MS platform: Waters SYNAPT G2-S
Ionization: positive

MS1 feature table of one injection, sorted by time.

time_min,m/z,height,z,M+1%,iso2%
4.26,760.604,4.7e2,-,-,-
4.27,751.593,2.0e3,1,60,-
4.27,814.097,1.7e3,1,80,24
4.27,558.125,1.5e3,-,-,-
4.27,433.111,1.2e3,1,20,-
4.27,139.049,1.2e3,-,-,-
4.27,398.032,9.1e2,-,-,-
4.27,163.039,6.4e2,-,-,-
4.29,574.120,1.8e3,1,25,-
4.29,123.044,9.4e2,-,-,-
4.29,449.106,7.3e2,-,-,-
4.29,228.050,6.9e2,-,-,-
4.29,243.112,6.8e2,-,-,-
4.29,516.298,6.3e2,-,-,-
4.29,523.046,6.2e2,-,-,-
4.29,562.117,5.0e2,-,-,-
4.29,143.118,4.7e2,-,-,-
4.31,164.070,2.5e3,1,13,-
4.31,177.102,1.2e3,-,-,-
4.31,610.181,1.0e3,-,-,-
4.31,187.074,1.0e3,-,-,-
4.31,437.102,7.2e2,-,-,-
4.31,215.117,7.0e2,-,-,-
4.31,147.092,6.8e2,-,-,-
4.31,179.034,5.2e2,-,-,-
4.31,614.265,4.8e2,-,-,-
4.31,285.152,4.4e2,-,-,-
4.34,164.094,1.9e3,-,-,-
4.34,183.113,1.5e3,-,-,-
4.34,326.085,8.8e2,1,28,-
4.34,140.058,8.0e2,-,-,-
4.34,227.139,6.4e2,-,-,-
4.34,223.143,5.5e2,-,-,-
4.34,612.178,4.5e2,-,-,-
4.35,100.075,1.3e3,-,-,-
4.35,229.190,5.5e2,-,-,-
4.35,187.122,5.4e2,-,-,-
4.35,180.102,4.7e2,-,-,-
4.37,458.469,1.8e3,-,-,-
4.37,240.268,1.0e3,-,-,-
4.37,170.063,7.8e2,-,-,-
4.37,128.107,5.5e2,-,-,-
4.37,149.107,5.1e2,-,-,-
4.39,193.133,9.9e2,-,-,-
4.40,274.117,2.5e3,-,-,-
4.40,431.095,1.9e3,1,27,-
4.40,514.532,1.8e3,-,-,-
4.40,133.076,1.6e3,1,12,-
4.40,120.102,1.2e3,-,-,-
4.40,486.500,1.2e3,1,25,-
4.40,152.070,9.8e2,-,-,-
4.42,218.138,1.7e3,-,-,-
4.42,305.302,9.3e2,-,-,-
4.42,159.113,8.6e2,-,-,-
4.42,284.330,7.8e2,1,31,-
4.42,550.627,5.9e2,-,-,-
4.44,772.234,5.2e2,-,-,-
4.46,168.149,9.9e2,-,-,-
4.46,181.096,6.0e2,-,-,-
4.46,180.088,5.8e2,-,-,-
4.47,268.298,9.1e2,-,-,-
4.47,832.232,5.4e2,1,76,-
4.47,304.072,5.0e2,-,-,-
4.49,515.535,7.3e2,1,32,-
4.49,228.168,6.4e2,-,-,-
4.49,435.126,5.2e2,-,-,-
4.49,166.084,4.9e2,-,-,-
4.51,254.148,1.1e3,-,-,-
4.51,183.112,7.5e2,-,-,-
4.51,206.116,7.3e2,-,-,-
4.51,459.473,6.6e2,-,-,-
4.51,832.241,6.3e2,1,65,71
4.51,211.143,5.2e2,-,-,-
4.52,759.217,7.0e2,1,77,-
4.52,268.165,5.6e2,-,-,-
4.52,374.274,5.3e2,-,-,-
4.52,347.033,4.8e2,-,-,-
4.54,355.261,2.4e3,-,-,-
4.54,149.020,1.3e3,-,-,-
4.54,100.076,8.3e2,-,-,-
4.54,305.184,7.9e2,-,-,-
4.54,124.111,7.5e2,-,-,-
4.56,239.138,1.7e3,-,-,-
4.58,428.187,7.8e2,-,-,-
4.58,120.044,6.6e2,-,-,-
4.58,186.112,6.3e2,-,-,-
4.60,160.037,2.1e3,1,8,-
4.60,174.112,2.0e3,-,-,-
4.60,204.122,1.7e3,-,-,-
4.60,319.199,1.3e3,-,-,-
4.60,373.272,1.3e3,-,-,-
4.60,116.047,1.2e3,-,-,-
4.60,212.102,1.2e3,1,21,-
4.60,226.143,1.1e3,-,-,-
4.60,241.154,9.6e2,-,-,-
4.60,136.039,7.0e2,-,-,-
4.60,141.065,6.8e2,-,-,-
4.60,275.101,6.3e2,-,-,-
4.60,487.504,4.9e2,-,-,-
4.60,237.159,4.9e2,-,-,-
4.62,363.007,2.0e3,-,-,-
4.62,133.031,1.0e3,-,-,-
4.62,271.059,8.3e2,-,-,-
4.62,262.163,7.9e2,-,-,-
4.62,356.265,7.4e2,-,-,-
4.62,157.061,5.7e2,-,-,-
4.64,364.902,1.8e3,-,-,-
4.64,225.122,1.6e3,-,-,-
4.64,164.994,1.1e3,-,-,-
4.64,134.018,7.6e2,-,-,-
4.66,198.052,2.2e3,-,-,-
4.66,429.238,5.1e2,-,-,-
4.66,779.150,4.7e2,-,-,-
4.67,323.945,1.7e3,-,-,-
4.67,316.919,1.1e3,-,-,-
4.67,672.909,9.5e2,-,-,-
4.67,212.938,9.0e2,-,-,-
4.67,288.013,8.2e2,-,-,-
4.67,404.996,7.7e2,-,-,-
4.67,756.804,6.7e2,-,-,-
4.67,325.943,4.9e2,-,-,-
4.69,617.873,1.9e3,1,18,64
4.69,421.921,1.7e3,-,-,-
4.69,203.930,1.5e3,-,-,-
4.69,666.755,1.1e3,-,-,-
4.69,178.873,1.0e3,-,-,-
4.69,519.898,1.0e3,-,-,-
4.69,574.933,9.9e2,-,-,-
4.69,296.027,9.6e2,-,-,-
4.69,813.831,9.3e2,-,-,-
4.69,568.779,7.6e2,-,-,-
4.69,372.827,6.3e2,-,-,-
4.69,218.942,5.9e2,-,-,-
4.69,476.958,5.8e2,-,-,-
4.69,423.920,5.5e2,-,-,-
4.69,808.798,5.2e2,-,-,-
4.69,702.745,4.8e2,-,-,-
4.69,580.091,4.8e2,-,-,-
4.69,506.797,4.6e2,-,-,-
4.71,770.885,1.7e3,1,28,51
4.71,610.847,1.5e3,-,-,-
4.71,512.870,1.4e3,-,-,-
4.71,789.789,1.3e3,-,-,-
4.71,764.734,1.2e3,-,-,-
4.71,695.810,1.1e3,-,-,-
4.71,766.731,9.5e2,-,-,-
4.71,602.776,8.2e2,-,-,-
4.71,791.787,7.6e2,1,19,43
4.71,668.755,7.3e2,-,-,-
4.71,806.797,6.7e2,-,-,-
4.71,414.893,6.6e2,-,-,-
4.71,504.799,5.9e2,-,-,-
4.71,514.869,5.7e2,-,-,-
4.71,521.089,5.0e2,-,-,-
4.71,202.949,4.9e2,-,-,-
4.72,497.859,1.6e3,-,-,-
4.72,612.846,6.0e2,-,-,-
4.72,597.838,5.8e2,-,-,-
4.72,708.822,4.9e2,-,-,-
4.72,496.865,4.5e2,-,-,-
4.72,800.726,4.4e2,-,-,-
4.74,470.802,4.9e2,-,-,-
4.76,571.887,5.5e2,-,-,-
4.78,484.119,5.5e2,-,-,-
4.79,669.863,5.9e2,-,-,-
4.79,776.042,4.8e2,-,-,-
4.81,237.918,1.5e3,-,-,-
4.81,286.120,1.0e3,-,-,-
4.81,346.877,8.6e2,-,-,-
4.81,729.792,6.5e2,-,-,-
4.83,346.876,1.1e3,-,-,-
4.87,238.913,2.1e3,-,-,-
4.89,140.936,7.4e2,-,-,-
4.92,666.757,9.9e2,1,22,-
4.92,451.110,5.8e2,-,-,-
4.94,301.907,1.9e3,-,-,-
4.94,597.834,6.0e2,-,-,-
4.94,375.934,5.4e2,-,-,-
4.94,683.877,4.5e2,-,-,-
4.96,756.808,1.5e3,-,-,-
4.96,179.981,1.2e3,-,-,-
4.96,212.068,1.1e3,-,-,-
4.96,658.831,1.1e3,-,-,-
4.96,462.879,8.9e2,-,-,-
4.96,178.872,8.0e2,-,-,-
4.96,293.029,8.0e2,-,-,-
4.96,392.903,6.7e2,-,-,-
4.96,250.982,6.5e2,-,-,-
4.96,660.830,5.8e2,-,-,-
4.96,218.942,5.7e2,-,-,-
4.98,560.854,9.9e2,-,-,-
4.98,444.160,8.4e2,-,-,-
4.98,240.268,8.3e2,1,24,-
4.98,675.838,5.8e2,-,-,-
4.98,216.976,5.4e2,-,-,-
4.98,465.089,5.3e2,-,-,-
4.98,562.851,5.2e2,-,-,-
4.99,304.298,2.6e3,1,22,-
4.99,267.109,2.0e3,-,-,-
4.99,279.109,9.6e2,-,-,-
